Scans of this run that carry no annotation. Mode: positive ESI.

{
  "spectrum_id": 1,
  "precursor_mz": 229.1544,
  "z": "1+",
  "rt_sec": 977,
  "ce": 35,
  "data": [[70.043, 3], [116.032, 100], [117.107, 6], [187.075, 1], [194.138, 1], [211.139, 4], [212.116, 2]]
}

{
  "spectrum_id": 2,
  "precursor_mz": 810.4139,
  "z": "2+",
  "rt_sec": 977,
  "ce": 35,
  "data": [[666.130, 22], [680.042, 79], [681.067, 19], [722.594, 16], [736.365, 97], [737.144, 100], [788.123, 27], [801.518, 15], [802.121, 35], [1065.425, 12], [1164.482, 29], [1165.508, 18], [1221.470, 11], [1222.467, 9]]
}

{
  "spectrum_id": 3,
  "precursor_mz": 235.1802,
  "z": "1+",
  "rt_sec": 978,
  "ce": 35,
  "data": [[86.060, 100], [87.095, 49], [151.031, 8], [166.047, 61], [194.902, 1], [218.130, 1], [221.210, 2]]
}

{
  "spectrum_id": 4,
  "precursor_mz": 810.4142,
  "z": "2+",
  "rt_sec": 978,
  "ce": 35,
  "data": [[666.095, 23], [679.830, 48], [680.503, 53], [722.532, 21], [736.369, 97], [737.084, 100], [788.043, 28], [793.164, 11], [801.850, 26], [1065.483, 15], [1164.523, 37], [1165.517, 20], [1221.547, 15], [1222.554, 8]]
}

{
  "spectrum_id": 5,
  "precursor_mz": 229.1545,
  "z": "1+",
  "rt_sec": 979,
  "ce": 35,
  "data": [[70.045, 4], [86.096, 6], [116.059, 100], [117.059, 5], [187.118, 2], [210.158, 2], [211.145, 4], [212.123, 2], [219.263, 2]]
}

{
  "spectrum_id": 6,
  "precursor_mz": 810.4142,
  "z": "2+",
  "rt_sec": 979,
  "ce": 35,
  "data": [[665.842, 7], [666.586, 7], [679.940, 36], [680.609, 23], [722.669, 10], [736.608, 100], [737.643, 19], [788.117, 16], [801.797, 29], [802.581, 7], [1065.463, 9], [1164.479, 20], [1165.518, 9], [1221.562, 7]]
}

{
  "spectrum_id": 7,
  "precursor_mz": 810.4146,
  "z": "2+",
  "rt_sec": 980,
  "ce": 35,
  "data": [[666.142, 15], [679.761, 29], [680.515, 30], [722.670, 12], [736.589, 100], [737.588, 17], [788.329, 17], [793.254, 7], [801.778, 11], [1065.431, 8], [1164.538, 19], [1165.516, 10], [1221.561, 7], [1222.499, 6]]
}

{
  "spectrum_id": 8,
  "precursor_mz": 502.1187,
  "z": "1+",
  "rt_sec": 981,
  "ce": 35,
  "data": [[153.104, 5], [180.127, 2], [315.156, 2], [322.898, 100], [339.157, 2], [339.979, 19], [483.173, 2], [484.349, 8]]
}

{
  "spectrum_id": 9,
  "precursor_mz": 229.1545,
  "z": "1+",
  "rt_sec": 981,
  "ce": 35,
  "data": [[70.062, 3], [85.991, 5], [116.013, 100], [117.101, 5], [186.963, 2], [194.150, 1], [211.164, 5], [212.129, 2], [219.274, 2]]
}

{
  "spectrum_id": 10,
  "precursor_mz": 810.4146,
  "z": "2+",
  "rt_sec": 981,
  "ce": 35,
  "data": [[666.175, 15], [679.814, 20], [680.531, 45], [722.690, 13], [736.707, 100], [737.526, 21], [788.555, 14], [801.786, 29], [802.495, 39], [1065.470, 8], [1164.426, 17], [1165.519, 19], [1221.546, 7], [1222.504, 8]]
}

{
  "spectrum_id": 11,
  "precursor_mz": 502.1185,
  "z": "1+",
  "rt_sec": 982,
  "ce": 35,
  "data": [[153.001, 6], [180.158, 2], [315.058, 3], [322.894, 100], [339.840, 21], [483.061, 1], [484.287, 10]]
}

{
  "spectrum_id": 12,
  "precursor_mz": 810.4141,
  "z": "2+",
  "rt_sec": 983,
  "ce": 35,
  "data": [[665.836, 14], [666.578, 13], [680.056, 83], [681.090, 22], [722.601, 23], [736.370, 100], [737.067, 99], [787.835, 16], [788.532, 10], [801.730, 26], [1065.449, 14], [1164.451, 32], [1165.458, 20], [1221.493, 14]]
}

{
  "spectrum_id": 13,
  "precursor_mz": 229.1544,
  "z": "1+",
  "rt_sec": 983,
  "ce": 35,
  "data": [[70.036, 4], [116.023, 100], [117.119, 4], [182.127, 1], [187.058, 2], [194.014, 1], [201.154, 1], [210.073, 3], [211.123, 6], [212.091, 2]]
}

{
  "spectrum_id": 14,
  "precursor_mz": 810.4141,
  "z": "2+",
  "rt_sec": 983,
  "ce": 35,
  "data": [[666.591, 13], [679.926, 28], [680.567, 36], [722.725, 15], [736.719, 100], [737.521, 24], [788.234, 16], [801.796, 26], [802.532, 38], [1065.350, 7], [1066.448, 8], [1164.457, 15], [1165.473, 18], [1222.511, 7]]
}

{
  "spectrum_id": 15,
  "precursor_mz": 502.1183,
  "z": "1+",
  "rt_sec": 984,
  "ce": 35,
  "data": [[153.064, 6], [180.173, 2], [315.155, 3], [322.851, 100], [339.852, 23], [482.953, 1], [484.240, 10]]
}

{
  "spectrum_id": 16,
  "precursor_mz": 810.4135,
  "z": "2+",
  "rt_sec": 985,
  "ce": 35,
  "data": [[666.080, 13], [679.811, 26], [680.497, 33], [722.616, 15], [736.563, 100], [737.506, 19], [788.092, 17], [793.508, 10], [801.793, 15], [1065.418, 8], [1066.424, 5], [1164.399, 21], [1165.480, 12], [1221.465, 8]]
}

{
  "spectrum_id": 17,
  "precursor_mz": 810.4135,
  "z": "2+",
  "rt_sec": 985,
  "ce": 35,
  "data": [[666.111, 15], [680.150, 56], [681.039, 11], [722.659, 13], [736.653, 100], [737.475, 23], [788.224, 16], [801.848, 38], [802.519, 29], [1065.450, 8], [1066.414, 7], [1164.481, 17], [1165.576, 17], [1222.548, 7]]
}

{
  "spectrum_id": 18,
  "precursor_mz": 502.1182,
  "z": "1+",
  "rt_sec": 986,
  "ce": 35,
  "data": [[153.032, 6], [180.172, 2], [315.030, 3], [322.943, 100], [339.189, 2], [339.882, 19], [483.327, 2], [484.334, 8]]
}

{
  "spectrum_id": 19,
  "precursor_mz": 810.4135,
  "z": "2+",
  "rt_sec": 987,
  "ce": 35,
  "data": [[666.090, 21], [680.087, 90], [680.908, 15], [722.644, 24], [736.375, 100], [737.074, 95], [788.064, 29], [793.130, 10], [801.695, 25], [1065.429, 13], [1164.465, 33], [1165.502, 18], [1221.576, 17], [1222.625, 11]]
}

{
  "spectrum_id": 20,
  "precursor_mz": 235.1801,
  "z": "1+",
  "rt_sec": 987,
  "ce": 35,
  "data": [[86.026, 100], [87.047, 6], [166.070, 5], [207.052, 1]]
}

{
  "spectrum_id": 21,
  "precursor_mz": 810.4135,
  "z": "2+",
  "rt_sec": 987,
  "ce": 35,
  "data": [[666.177, 15], [680.117, 58], [681.039, 9], [723.068, 10], [736.688, 100], [737.549, 16], [788.204, 15], [801.838, 37], [802.516, 21], [1065.421, 8], [1164.512, 19], [1165.507, 15], [1221.546, 8], [1222.634, 8]]
}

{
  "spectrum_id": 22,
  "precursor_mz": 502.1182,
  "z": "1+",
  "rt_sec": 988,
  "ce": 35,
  "data": [[153.000, 7], [180.074, 2], [315.029, 4], [322.391, 19], [323.044, 100], [339.347, 4], [339.960, 22], [483.010, 3], [483.741, 2], [484.550, 10]]
}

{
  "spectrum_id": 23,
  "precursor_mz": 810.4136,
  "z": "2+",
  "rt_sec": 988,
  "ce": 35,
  "data": [[665.801, 8], [666.630, 9], [680.053, 51], [681.055, 13], [722.432, 6], [723.059, 9], [736.569, 100], [737.544, 24], [788.051, 13], [801.795, 15], [1065.405, 9], [1164.502, 19], [1165.463, 12], [1221.500, 10]]
}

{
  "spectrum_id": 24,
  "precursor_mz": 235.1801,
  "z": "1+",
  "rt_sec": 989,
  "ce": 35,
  "data": [[86.033, 100], [87.049, 6], [166.181, 6], [207.230, 1]]
}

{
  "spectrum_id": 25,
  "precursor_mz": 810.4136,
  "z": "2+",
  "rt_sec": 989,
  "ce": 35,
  "data": [[666.230, 12], [679.762, 16], [680.500, 39], [722.708, 9], [736.908, 100], [788.133, 12], [789.044, 7], [793.442, 6], [802.125, 51], [1065.439, 7], [1066.472, 6], [1164.555, 14], [1165.457, 16], [1222.532, 8]]
}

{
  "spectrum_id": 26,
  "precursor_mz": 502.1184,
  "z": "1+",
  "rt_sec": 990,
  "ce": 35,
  "data": [[153.002, 7], [180.110, 2], [315.176, 2], [322.909, 100], [339.847, 22], [482.892, 1], [484.245, 10]]
}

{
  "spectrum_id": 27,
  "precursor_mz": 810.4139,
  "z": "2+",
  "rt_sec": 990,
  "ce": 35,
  "data": [[666.137, 21], [680.057, 74], [681.098, 12], [722.748, 15], [736.450, 100], [737.103, 61], [788.054, 22], [793.683, 10], [801.772, 20], [1065.449, 11], [1164.466, 27], [1165.558, 17], [1221.494, 10], [1222.557, 9]]
}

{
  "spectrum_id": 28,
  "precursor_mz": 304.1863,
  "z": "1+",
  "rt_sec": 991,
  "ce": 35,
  "data": [[101.072, 1], [132.127, 3], [145.073, 21], [173.056, 100], [174.066, 2], [241.055, 1], [267.999, 1], [285.143, 2], [286.159, 11], [287.069, 1]]
}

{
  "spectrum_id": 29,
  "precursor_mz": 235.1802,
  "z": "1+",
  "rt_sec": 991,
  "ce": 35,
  "data": [[86.028, 100], [87.054, 51], [151.106, 7], [166.079, 56], [195.117, 1], [208.214, 1], [218.093, 2], [221.100, 1]]
}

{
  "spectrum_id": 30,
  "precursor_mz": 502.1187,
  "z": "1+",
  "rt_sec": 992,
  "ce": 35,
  "data": [[153.119, 7], [180.194, 2], [314.942, 2], [322.286, 15], [322.924, 100], [339.883, 26], [405.366, 2], [467.012, 2], [483.163, 3], [484.328, 13]]
}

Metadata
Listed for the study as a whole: Jatropha curcas, blank sample
Acquired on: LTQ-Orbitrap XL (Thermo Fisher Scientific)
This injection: organism: Jatropha curcas; dev stage: stage 2; isolate: KDRI2022_SE15_JC0002
Title: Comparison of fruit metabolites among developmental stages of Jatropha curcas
